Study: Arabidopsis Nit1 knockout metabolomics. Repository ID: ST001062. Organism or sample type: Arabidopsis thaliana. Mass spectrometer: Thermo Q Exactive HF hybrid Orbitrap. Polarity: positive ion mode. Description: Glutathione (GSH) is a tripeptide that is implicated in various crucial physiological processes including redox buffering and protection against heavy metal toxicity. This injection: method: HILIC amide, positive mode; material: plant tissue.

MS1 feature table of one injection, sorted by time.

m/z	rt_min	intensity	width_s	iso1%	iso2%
83.0605	3.28	2.4e6	3	-	-
286.2745	3.28	1.8e6	2	-	-
77.0390	3.29	5.9e5	3	-	-
86.0602	3.30	1.1e6	2	-	-
69.0449	3.31	5.3e6	3	2	-
118.0653	3.31	2.1e6	5	-	-
282.1551	3.32	3.6e6	8	-	-
202.1076	3.32	2.6e6	4	-	-
184.0972	3.32	8.7e5	5	-	-
218.1293	3.32	7.7e5	3	-	-
221.1161	3.32	6.6e5	5	-	-
130.0652	3.33	7.3e5	8	-	-
86.0602	3.33	4.0e6	2	-	-
103.0755	3.33	1.4e6	8	-	-
129.1024	3.35	5.6e6	9	7	-
364.0880	3.35	4.8e6	7	-	-
347.0614	3.35	2.2e6	7	14	-
180.0870	3.35	8.8e5	7	-	-
156.1133	3.37	7.3e5	12	-	-
77.0390	3.37	5.9e5	7	-	-
386.1214	3.38	4.7e6	7	-	-
432.1871	3.38	3.4e6	7	20	-
409.1113	3.38	2.7e6	7	21	-
119.0494	3.38	1.3e6	7	-	-
174.0763	3.38	1.1e6	8	-	-
365.0917	3.38	6.9e5	7	-	-
795.2329	3.38	6.7e5	7	45	-
192.0421	3.38	6.5e5	7	-	-
224.0681	3.38	6.2e5	6	-	-
175.0392	3.38	4.0e6	7	10	-
147.0443	3.38	2.2e6	7	-	-
91.0544	3.38	1.3e6	8	-	-
128.0820	3.39	2.5e6	2	-	-
194.1215	3.39	8.2e5	2	-	-
97.0286	3.39	7.0e5	8	-	-
203.1392	3.39	5.9e5	3	-	-
149.0964	3.41	2.6e6	6	9	-
118.0653	3.41	2.2e6	4	-	-
425.1578	3.41	1.6e6	6	18	-
193.0498	3.41	6.0e5	6	-	-
184.1447	3.41	5.7e5	8	-	-
133.0320	3.42	5.5e6	3	-	-
163.1120	3.42	2.1e6	6	-	-
161.1327	3.42	2.1e6	7	13	-
445.2552	3.42	2.0e6	5	22	-
84.0446	3.42	1.9e6	26	-	-
123.0806	3.42	1.2e6	9	-	-
432.2598	3.42	1.1e6	8	-	-
192.0505	3.42	9.2e5	25	-	-
164.0920	3.42	7.3e5	6	-	-
113.0599	3.42	6.0e5	9	-	-
104.0708	3.43	1.3e6	2	-	-
232.1199	3.44	1.3e6	24	-	-
95.0857	3.45	3.7e6	6	6	-
135.1170	3.45	3.3e6	6	10	-
119.0858	3.45	1.2e6	7	-	-
179.1434	3.45	9.9e5	6	-	-
508.1545	3.45	8.0e5	7	32	-
225.0893	3.45	7.5e5	2	-	-
107.0857	3.45	6.2e5	7	-	-
118.0653	3.45	2.0e6	2	-	-
189.1138	3.46	1.4e6	3	-	-
195.0656	3.46	6.8e5	9	-	-
139.9149	3.49	3.7e6	7	-	-
508.2187	3.49	8.7e5	6	34	-
359.1312	3.49	8.4e5	7	-	-
358.1514	3.49	7.2e5	7	15	-
156.1134	3.49	2.9e6	5	-	-
321.1450	3.49	1.5e6	10	-	-
784.5835	3.49	1.4e6	19	-	-
344.1347	3.49	6.4e5	6	-	-
305.1501	3.49	6.4e5	9	-	-
118.0653	3.50	2.1e6	6	-	-
478.1440	3.51	7.4e5	7	35	-
380.1043	3.52	7.1e5	6	37	-
241.1437	3.52	1.3e6	9	-	-
568.2398	3.52	6.5e5	6	-	-
404.2286	3.55	5.3e6	14	21	-
538.2292	3.55	4.4e6	6	29	6
225.1487	3.55	4.1e6	13	15	-
189.1277	3.55	2.7e6	10	12	-
282.1552	3.55	2.3e6	8	12	-
84.0446	3.55	2.0e6	4	-	-
268.1395	3.55	1.7e6	11	-	-
92.0371	3.55	1.2e6	10	-	-
175.0757	3.55	9.3e5	6	-	-
103.0755	3.55	8.1e5	8	-	-
302.1240	3.55	6.4e5	13	-	-
341.1390	3.55	5.9e5	6	-	-
782.5696	3.56	5.3e6	19	45	-
781.5582	3.56	3.7e6	17	-	-
88.0759	3.56	3.3e6	5	-	-
296.0981	3.56	2.1e6	15	10	-
120.0446	3.56	1.2e6	9	-	-
598.2505	3.56	1.2e6	6	28	-
314.0909	3.56	7.5e5	11	-	-
224.8927	3.56	6.8e5	16	-	-
785.5884	3.56	6.8e5	11	51	23
137.0600	3.56	5.9e5	7	-	-
118.0653	3.60	2.1e6	3	-	-
159.0443	3.61	1.1e6	7	-	-
106.0501	3.62	7.9e5	9	-	-
209.1176	3.63	1.1e6	8	11	-
60.0641	3.64	6.7e5	9	-	-
139.9149	3.65	5.1e6	12	-	-
84.0446	3.65	2.2e6	7	-	-
141.9130	3.65	7.4e5	15	-	-
118.0653	3.65	2.6e6	6	-	-
240.8665	3.65	2.4e6	14	-	-
350.0937	3.65	1.9e6	6	-	-
325.8443	3.65	8.2e5	16	-	-
351.1011	3.65	7.9e5	7	-	-
362.0641	3.65	6.8e5	5	17	-
144.0446	3.65	6.3e5	6	-	-
111.0919	3.65	6.0e5	13	-	-
341.8183	3.68	1.2e6	11	-	-
355.1031	3.68	6.5e5	8	-	-
90.0551	3.70	6.9e5	16	-	-
210.0613	3.71	1.1e6	11	-	-
211.1333	3.71	4.8e6	1	-	-
131.0529	3.71	4.4e6	2	4	-
324.1116	3.71	4.3e6	2	12	-
160.0759	3.71	2.4e6	6	11	-
84.0446	3.71	2.1e6	4	6	-
184.0607	3.71	2.0e6	3	-	-
470.1453	3.71	1.9e6	6	26	-
134.0813	3.71	1.7e6	2	-	-
130.0652	3.71	1.6e6	6	-	-
500.1557	3.71	1.2e6	5	27	-
103.0578	3.71	1.2e6	2	-	-
282.0613	3.71	1.0e6	2	-	-
228.0867	3.71	6.2e5	6	-	-
834.5407	3.72	5.4e6	2	44	-
328.1429	3.72	4.6e6	1	-	-
743.4872	3.72	3.1e6	2	40	-
171.1382	3.72	1.9e6	9	12	-
229.1438	3.72	1.9e6	1	-	-
378.1765	3.72	1.6e6	10	22	-
202.1263	3.72	9.2e5	65	13	-
342.1765	3.72	8.8e5	8	-	-
765.5469	3.72	8.4e5	1	-	-
135.1170	3.72	7.8e5	1	-	-
274.0925	3.72	7.6e5	8	-	-
109.1014	3.72	6.5e5	8	-	-
549.4883	3.72	6.3e5	1	-	-
153.1276	3.72	6.2e5	2	-	-
778.5392	3.73	5.4e6	8	48	-
758.5699	3.73	4.7e6	10	46	16
368.2286	3.73	1.2e6	9	16	-
155.1432	3.73	9.7e5	10	-	-
333.1912	3.73	6.4e5	5	-	-
92.0371	3.74	1.1e6	6	-	-
361.1499	3.74	9.0e5	12	-	-
61.0400	3.74	8.0e5	3	-	-
158.0814	3.74	5.8e5	6	-	-
160.0793	3.74	5.6e5	95	-	-
118.0653	3.75	1.8e6	4	-	-
154.0501	3.75	1.6e6	13	-	-
199.0968	3.78	1.0e6	13	-	-
61.0400	3.78	9.6e5	3	-	-
116.0708	3.78	7.8e5	8	-	-
124.0395	3.79	1.2e6	2	-	-
233.0595	3.79	1.2e6	10	10	6
144.9824	3.81	3.1e6	27	-	-
84.0446	3.83	1.8e6	10	-	-
230.1027	3.85	1.1e6	7	18	-
104.1072	3.85	6.9e5	10	-	-
61.0400	3.87	1.0e6	5	-	-
85.0650	3.87	7.5e5	8	-	-
88.0759	3.88	3.6e6	23	-	-
282.1552	3.88	1.5e6	8	12	-
389.1581	3.89	7.7e5	12	24	-
303.0846	3.90	7.0e5	8	-	-
130.1592	3.92	1.5e6	13	-	-
84.0446	3.93	1.2e6	3	-	-
130.1592	3.95	1.5e6	2	-	-
214.0851	3.95	1.1e6	3	-	-
118.0653	3.97	1.9e6	11	-	-
88.0759	3.98	3.4e6	4	-	-
144.9824	3.98	2.9e6	6	-	-
84.0446	3.98	1.5e6	3	-	-
309.1008	3.98	1.0e6	12	-	-
106.0501	3.98	8.0e5	10	-	-
61.0400	4.00	1.0e6	11	-	-
116.0708	4.00	7.7e5	3	-	-
106.0501	4.00	7.6e5	3	-	-
339.0752	4.00	7.0e5	5	16	-
147.0476	4.01	9.3e5	15	9	-
325.0779	4.01	7.8e5	11	-	-
388.1465	4.01	7.6e5	13	-	-
738.5078	4.01	5.8e5	18	47	-
118.0653	4.05	1.9e6	7	-	-
104.1072	4.05	9.9e5	9	-	-
88.0759	4.05	3.4e6	5	-	-
116.0708	4.05	8.6e5	7	-	-
312.1658	4.05	7.0e5	14	-	-
291.0905	4.05	5.7e5	12	-	-
162.0552	4.06	1.8e6	8	10	-
84.0446	4.06	1.5e6	7	-	-
214.0804	4.07	6.8e5	8	-	-
